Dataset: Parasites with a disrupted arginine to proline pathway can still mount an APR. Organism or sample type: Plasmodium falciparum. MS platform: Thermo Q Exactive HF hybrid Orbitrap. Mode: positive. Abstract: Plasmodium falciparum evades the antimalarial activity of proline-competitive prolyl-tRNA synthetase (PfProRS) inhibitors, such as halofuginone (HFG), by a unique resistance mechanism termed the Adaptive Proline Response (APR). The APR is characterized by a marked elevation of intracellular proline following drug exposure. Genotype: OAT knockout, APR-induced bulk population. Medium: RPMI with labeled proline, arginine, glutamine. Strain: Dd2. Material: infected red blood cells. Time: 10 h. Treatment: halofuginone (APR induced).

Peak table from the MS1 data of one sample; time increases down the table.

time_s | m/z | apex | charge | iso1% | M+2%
462 | 352.875 | 3.4e6 | - | - | -
462 | 404.847 | 2.9e6 | - | - | -
462 | 306.870 | 2.7e6 | - | - | -
462 | 442.845 | 2.4e6 | 1 | 3 | -
462 | 196.170 | 2.2e6 | - | - | -
462 | 126.137 | 1.9e6 | - | - | -
462 | 124.938 | 1.8e6 | - | - | -
462 | 426.829 | 1.6e6 | - | - | -
462 | 278.922 | 8.5e5 | - | - | -
462 | 524.806 | 7.0e5 | - | - | -
462 | 240.925 | 6.7e5 | - | - | -
462 | 584.786 | 5.8e5 | - | - | -
462 | 546.788 | 5.7e5 | - | - | -
462 | 516.799 | 8.0e5 | - | - | -
462 | 124.087 | 7.9e5 | - | - | -
462 | 244.896 | 7.7e5 | - | - | -
462 | 330.894 | 7.1e5 | - | - | -
462 | 183.975 | 4.3e5 | - | - | -
462 | 216.922 | 6.4e5 | - | - | -
463 | 158.027 | 1.1e6 | - | - | -
463 | 141.000 | 5.4e5 | - | - | -
463 | 108.084 | 1.2e6 | - | - | -
464 | 124.938 | 1.5e6 | - | - | -
464 | 90.073 | 5.8e5 | - | - | -
464 | 152.048 | 1.0e6 | - | - | -
464 | 102.128 | 9.1e5 | - | - | -
464 | 198.185 | 3.3e6 | - | - | -
464 | 104.070 | 1.6e6 | - | - | -
464 | 100.076 | 2.5e6 | - | - | -
464 | 106.086 | 5.1e5 | - | - | -
464 | 86.060 | 4.7e5 | - | - | -
465 | 90.073 | 1.9e6 | - | - | -
465 | 216.085 | 9.3e5 | - | - | -
465 | 196.170 | 2.2e6 | - | - | -
465 | 104.071 | 2.6e6 | 1 | 4 | -
465 | 91.057 | 2.3e6 | - | - | -
465 | 152.048 | 2.1e6 | - | - | -
465 | 288.022 | 1.5e6 | - | - | -
465 | 544.337 | 1.1e6 | 1 | 29 | 5
465 | 148.034 | 8.9e5 | 1 | 3 | -
